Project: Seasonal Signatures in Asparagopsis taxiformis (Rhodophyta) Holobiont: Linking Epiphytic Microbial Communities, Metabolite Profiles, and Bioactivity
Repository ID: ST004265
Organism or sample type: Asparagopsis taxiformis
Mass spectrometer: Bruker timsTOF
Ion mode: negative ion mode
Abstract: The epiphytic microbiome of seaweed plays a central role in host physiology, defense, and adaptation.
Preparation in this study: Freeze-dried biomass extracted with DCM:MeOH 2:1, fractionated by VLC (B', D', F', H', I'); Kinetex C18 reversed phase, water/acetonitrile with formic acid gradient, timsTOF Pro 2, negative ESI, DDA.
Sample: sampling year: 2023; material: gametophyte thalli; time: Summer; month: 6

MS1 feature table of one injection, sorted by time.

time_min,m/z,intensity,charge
0.51,170.8452,4.2e6,1
0.51,218.8316,4.1e6,1
0.51,216.8333,2.0e6,1
0.51,214.8353,1.0e6,1
0.51,262.8217,8.3e5,1
0.51,266.8180,5.0e5,-
0.51,228.8137,2.6e5,-
0.51,230.8115,2.6e5,-
0.51,128.8934,2.1e5,-
0.51,320.7397,1.5e5,-
0.51,318.7417,1.4e5,-
0.51,310.8080,1.4e5,-
0.51,404.7810,9.8e4,-
0.51,406.7790,9.4e4,-
0.51,368.7259,8.7e4,-
0.51,322.7377,7.2e4,-
0.51,130.8908,5.1e4,-
0.51,414.7140,4.8e4,-
0.51,316.7437,4.8e4,-
0.51,412.7156,4.7e4,-
0.51,402.7830,3.4e4,-
0.51,190.8990,3.3e4,-
0.51,408.7768,3.1e4,-
0.51,192.8969,3.1e4,-
0.51,208.9085,2.6e4,-
0.51,298.8367,1.9e4,-
0.51,118.9121,1.8e4,-
0.51,300.8349,1.8e4,-
0.51,238.8850,1.6e4,-
0.51,256.8261,1.6e4,-
0.51,174.8817,1.5e4,-
0.51,422.6477,1.5e4,-
0.51,344.8259,1.3e4,-
0.51,378.7279,1.2e4,-
0.51,426.7140,1.1e4,-
0.51,254.8468,1.1e4,-
0.51,420.6496,1.1e4,-
0.51,296.8388,9.9e3,-
0.51,348.7549,9.0e3,-
0.51,302.8330,8.3e3,-
0.51,264.9362,8.1e3,-
0.51,268.8285,7.8e3,-
0.51,350.7529,7.5e3,-
0.51,302.8144,6.9e3,-
0.51,376.7301,6.4e3,-
0.51,436.6261,6.2e3,-
0.51,434.6287,6.2e3,-
0.51,121.0297,5.9e3,-
0.51,252.8488,5.0e3,-
0.51,222.8179,4.6e3,-
0.51,324.9866,4.5e3,-
0.51,162.9034,4.4e3,-
0.54,276.7998,3.3e5,-
0.54,332.7200,2.1e4,-
0.54,120.9100,1.7e4,-
0.54,344.7456,1.6e4,-
0.54,358.7387,1.5e4,-
0.54,360.7367,1.4e4,-
0.54,247.9796,1.3e4,-
0.54,334.7181,1.1e4,-
0.54,330.7224,1.1e4,-
0.54,346.7413,1.1e4,-
0.54,346.9278,9.8e3,-
0.54,392.7312,9.1e3,-
0.54,243.0628,7.4e3,-
0.54,322.8084,6.3e3,-
0.54,356.7414,6.2e3,-
0.54,362.7345,5.7e3,-
0.54,381.0101,5.0e3,-
0.54,406.7225,4.8e3,-
0.54,142.9173,4.7e3,-
0.54,222.8918,4.6e3,-
0.54,140.9195,4.3e3,-
0.54,283.0296,4.0e3,-
0.57,236.9086,3.0e4,-
0.57,238.9066,2.9e4,-
0.57,299.0070,1.7e4,-
0.57,258.8119,1.4e4,-
0.57,260.8095,7.5e3,-
0.57,216.8009,7.2e3,-
0.57,278.7168,6.9e3,-
0.57,409.9493,6.6e3,-
0.57,219.9782,6.5e3,-
0.57,280.7148,6.4e3,-
0.57,254.8181,6.2e3,-
0.57,320.9102,4.5e3,-
0.57,318.9120,4.5e3,-
0.57,348.7377,4.5e3,-
0.57,239.8838,4.1e3,-
0.57,394.8981,3.5e3,-
0.57,220.9309,3.4e3,-
0.60,201.0259,5.2e4,1
0.60,374.9930,2.5e4,1
0.60,194.8973,9.3e3,-
0.60,196.8958,8.8e3,-
0.60,220.9965,8.4e3,-
0.60,256.9963,7.5e3,-
0.60,159.0153,5.9e3,-
0.60,338.9992,4.5e3,-
0.60,396.8958,3.8e3,-
0.60,276.9014,3.5e3,-
0.63,217.0035,3.8e5,1
0.63,174.9927,6.5e4,1
0.63,359.0157,7.8e3,1
0.63,342.6752,5.7e3,-
0.63,187.0104,4.6e3,-
0.63,240.9651,3.8e3,-
0.63,322.9677,3.7e3,-
0.65,202.9879,3.1e4,1
0.65,173.0135,1.5e4,-
0.65,332.9824,1.0e4,-
0.65,132.9822,9.6e3,-
0.65,160.9769,6.4e3,-
0.65,360.9776,4.7e3,-
0.65,317.0048,3.2e3,-
0.68,390.6618,8.1e3,-
0.68,388.6638,7.2e3,-
0.70,380.7147,3.3e4,-
0.76,372.8238,4.8e3,-
0.76,168.9467,3.3e3,-
0.82,436.6496,1.4e4,-
0.82,440.6456,5.3e3,-
0.84,438.6501,1.4e4,-
0.89,188.9057,1.4e4,-
1.89,563.5547,4.0e3,-
2.22,444.6439,4.9e3,-
2.45,444.6439,4.9e3,-
2.65,226.8307,7.8e3,-
2.82,312.8236,1.8e4,-
2.83,380.7147,1.5e5,-
2.85,244.9322,3.3e3,-
3.59,141.0172,5.1e3,-
3.69,288.8878,5.2e3,-
3.80,356.7411,6.8e3,-
3.81,360.7371,1.9e4,-
3.81,362.7350,6.5e3,-
3.88,358.7391,1.9e4,1
3.97,372.8236,3.3e3,-
4.02,222.9154,7.8e3,-
4.16,406.7254,7.4e3,-
4.16,408.7234,3.5e3,-
4.19,404.7271,3.6e3,-
4.21,328.8802,6.0e3,-
4.29,394.8518,5.4e3,-
4.50,512.5856,4.5e3,-
4.52,510.5876,8.6e3,-
4.52,508.5896,8.4e3,-
4.52,506.5917,4.1e3,-
4.70,426.7513,1.3e4,-
4.70,428.7493,6.8e3,-
4.72,424.7535,7.0e3,-
4.81,242.1765,4.7e3,-
5.00,430.8287,2.7e4,1
5.05,181.1349,1.5e4,1
5.11,458.6365,7.6e3,-
5.11,462.6331,7.1e3,-
5.12,460.6347,1.0e4,-
5.12,250.7540,4.2e3,-
5.14,252.7519,4.2e3,-
5.18,209.0857,1.7e4,-
5.19,414.7239,1.4e4,-
5.19,412.7259,1.2e4,-
5.19,416.7217,7.4e3,-
5.19,410.7279,4.2e3,-
5.29,502.5790,2.9e4,1
5.29,506.5747,1.4e4,-
5.29,500.5808,1.4e4,-
5.29,498.5830,3.3e3,-
5.29,508.5727,3.2e3,-
5.30,239.0780,1.7e4,-
5.30,219.0701,4.1e3,-
5.36,448.6447,3.8e3,-
5.42,418.2003,8.0e4,1
5.42,440.1822,5.7e3,1
5.46,157.1237,1.3e4,-
5.46,345.1465,5.4e3,-
5.48,293.1766,1.1e5,1
5.48,236.1061,3.7e4,1
5.48,221.1551,2.2e4,1
5.48,220.1476,7.1e3,-
5.48,315.1585,6.4e3,-
5.48,355.1512,3.7e3,-
5.48,460.6716,3.3e3,-
5.54,494.5929,7.3e3,-
5.54,492.5943,6.2e3,-
5.58,221.0857,1.3e4,1
5.63,223.1015,8.7e3,-
5.66,329.1516,3.4e3,-
5.70,444.6405,3.7e3,-
5.72,315.1358,9.2e3,-
5.74,327.1356,3.9e3,-
5.76,540.5809,1.2e5,1
5.76,538.5830,8.1e4,1
5.76,536.5849,2.0e4,-
5.76,544.5771,1.8e4,-
5.76,458.6563,5.0e3,-
5.76,460.6545,4.4e3,-
5.80,313.1198,4.4e3,-
5.90,235.1014,7.3e3,-
5.90,580.5932,5.7e3,-
5.92,294.9044,7.8e3,-
5.92,578.5949,5.3e3,-
6.00,228.9323,1.1e4,-
6.02,206.9503,7.2e3,-
6.02,400.8687,5.5e3,-
6.04,122.9677,7.1e3,-
6.06,171.1393,8.9e3,-
6.07,334.8969,8.3e3,-
6.11,237.1169,3.6e3,-
6.12,545.7338,9.1e3,-
6.12,602.5445,5.8e3,-
6.12,604.5426,5.8e3,-
6.12,335.2232,5.2e3,-
6.12,547.7319,4.3e3,-
6.14,543.7361,9.4e3,-
6.18,277.1816,5.7e3,-
6.21,572.5033,3.7e3,-
6.23,206.1553,5.6e3,-
6.23,165.1288,3.9e3,-
6.25,313.1578,4.6e3,-
6.28,235.1220,2.5e4,1
6.28,221.1551,1.5e4,1
6.28,116.9286,1.1e4,-
6.28,292.1926,6.6e3,-
6.28,352.2132,3.5e3,-
6.32,188.9397,1.9e4,-
6.34,524.5487,4.4e3,-
6.34,269.2130,4.3e3,-
6.34,522.5506,3.9e3,-
6.34,456.6401,3.4e3,-
6.36,312.9148,4.4e3,-
6.41,232.0441,3.9e3,-
6.46,656.5238,3.8e3,-
6.48,579.6545,7.1e3,-
6.48,581.6522,5.1e3,-
6.48,577.6568,4.2e3,-
6.51,277.1849,7.8e3,-
6.51,744.4868,3.6e3,-
6.60,271.2284,4.0e3,-
6.60,317.2128,4.0e3,-
6.63,297.1536,1.1e4,1
6.63,513.0784,3.5e3,-
6.66,265.1484,5.8e4,1
6.66,445.1872,4.2e4,1
6.66,265.1089,1.1e4,1
6.66,145.0510,6.8e3,-
6.66,771.3397,6.2e3,1
6.66,425.1585,4.5e3,-
6.66,385.1666,3.6e3,-
6.66,431.1722,3.2e3,-
6.75,291.1995,7.8e3,-
6.80,269.2129,8.7e3,-
6.84,657.5654,4.4e3,-
6.84,659.5628,4.0e3,-
6.86,594.9644,4.2e3,-
6.90,311.1693,3.1e4,1
6.90,351.1611,3.6e3,-
6.92,247.1707,6.5e3,-
6.92,485.2765,3.3e3,-
6.96,309.1749,1.6e4,-
6.96,293.2129,1.0e4,1
6.98,297.2443,3.6e4,1
6.98,319.2276,4.9e3,-
7.00,555.2854,3.6e4,1
7.00,577.2679,5.0e3,-
7.00,305.2154,4.3e3,-
7.04,344.8284,3.8e3,-
7.06,199.1707,4.8e4,1
7.06,419.1068,3.5e3,-
7.08,353.2010,1.0e4,-
7.14,325.1848,3.8e4,1
7.14,470.7252,7.4e3,-
7.14,709.3482,4.8e3,-
7.15,397.2271,5.9e3,-
7.19,293.1796,3.2e4,1
7.19,605.3551,7.6e3,-
7.21,421.2272,2.8e4,1
7.25,295.2282,1.1e4,1
7.29,249.1864,4.6e4,1
7.29,653.3222,8.4e3,1
7.35,365.2087,7.3e3,-
7.35,299.2596,7.3e3,-
7.38,339.2005,2.8e4,1
7.38,653.3772,5.6e3,1
7.38,521.1720,4.1e3,-
7.38,713.3976,4.0e3,-
7.44,653.3026,1.0e4,1
7.44,225.1863,8.6e3,-
7.47,337.2060,1.6e4,1
7.49,461.2915,3.3e3,-
7.51,705.3534,5.9e3,1
7.51,537.3079,5.3e3,1
7.51,597.3290,3.5e3,-
7.53,489.3073,3.8e3,-
7.55,213.1864,1.7e4,1
7.55,719.3684,5.0e3,1
7.60,569.6229,1.1e4,-
7.60,381.2320,9.4e3,-
7.62,473.2835,1.5e4,1
7.64,275.2022,1.5e4,1
7.66,297.2443,8.6e3,1
7.68,425.2585,4.6e3,-
7.71,321.2110,1.2e4,-
7.73,251.2021,4.1e4,1
7.75,368.3176,6.9e3,-
7.75,623.4175,4.0e3,-
7.77,299.2023,4.2e4,1
7.86,322.9948,7.3e3,-
7.88,233.1553,9.0e3,-
7.90,239.2020,1.2e4,1
7.90,603.3394,3.5e3,-
7.92,309.2443,5.0e3,-
7.94,617.3560,5.0e3,-
7.94,415.3222,3.9e3,-
7.96,447.2759,2.1e4,-
7.99,301.2179,2.7e5,1
7.99,255.2334,4.8e4,1
8.02,227.2021,1.2e6,1
8.02,491.3234,7.6e4,1
8.02,551.3447,6.3e4,1
8.02,537.3289,1.5e4,1
8.02,513.3054,1.3e4,1
8.02,527.3001,9.0e3,-
8.02,619.2354,3.8e3,-
8.02,535.2866,3.7e3,-
8.02,573.3266,3.3e3,-
8.07,253.2177,1.7e4,1
8.07,623.3214,3.2e3,-
8.11,277.2180,7.2e4,1
8.13,250.1455,4.8e3,-
8.15,402.0059,1.5e4,-
8.15,403.0045,1.4e4,2
8.15,404.0033,7.9e3,-
8.15,401.0076,5.2e3,-
8.15,461.3311,3.8e3,-
8.16,517.3394,3.8e3,-
8.18,327.2915,6.1e3,-
8.18,577.3604,3.6e3,-
8.20,666.0607,1.2e4,1
8.24,645.3864,7.3e3,-
8.24,681.3633,3.9e3,-
8.28,253.2178,5.6e5,1
8.28,205.1601,1.9e5,1
8.28,583.5138,4.7e3,1
8.28,635.2275,3.3e3,-
8.30,449.3313,4.3e4,1
8.30,301.1605,5.4e3,-
8.30,311.2600,3.2e3,-
8.34,493.3569,6.7e3,-
8.40,396.3489,6.0e3,-
8.40,495.3154,3.8e3,-
8.42,475.3471,7.4e3,-
8.44,281.2493,1.2e4,1
8.44,229.1600,1.0e4,-
8.46,303.2337,2.9e5,1
8.46,871.4899,4.2e3,1
8.46,259.2438,4.0e3,-
8.48,463.2890,1.5e4,-
8.51,241.2177,2.4e5,1
8.51,477.3049,3.7e4,1
8.51,571.5133,3.8e3,-
8.53,414.9066,3.9e3,-
8.55,353.3066,2.0e4,1
8.58,279.2335,3.8e5,1
8.58,448.8911,1.1e4,-
8.58,649.3812,1.1e4,1
8.58,589.3604,5.9e3,-
8.58,609.5289,4.3e3,-
8.58,635.3659,3.7e3,-
8.60,433.3329,4.9e3,-
8.60,643.3715,4.0e3,-
8.60,686.4307,3.7e3,1
8.62,341.3066,3.6e3,-
8.64,307.1961,3.5e3,-
8.66,329.2492,2.2e4,1
8.66,484.3061,8.8e3,-
8.69,465.3050,1.0e5,1
8.69,477.3049,8.5e4,1
8.69,477.3626,8.3e4,1
8.71,675.3968,3.6e3,-
8.73,855.4939,9.3e3,1
8.75,305.1980,4.4e4,1
8.75,683.4378,3.8e3,-
8.77,352.3228,1.6e4,-
8.77,412.3438,1.2e4,-
8.77,467.3193,8.1e3,-
8.80,267.2335,4.7e4,1
8.80,351.2911,9.2e3,1
8.80,403.2894,9.1e3,-
8.80,534.3034,6.5e3,-
8.85,479.3205,1.6e5,1
8.85,687.2814,6.1e3,-
8.85,350.3070,4.0e3,-
8.85,428.3392,3.9e3,-
8.88,305.2494,6.0e4,1
8.88,701.4128,3.5e4,1
8.88,687.3973,1.7e4,-
8.88,641.3918,1.6e4,1
8.88,447.3482,7.2e3,-
8.91,491.3206,1.2e5,1
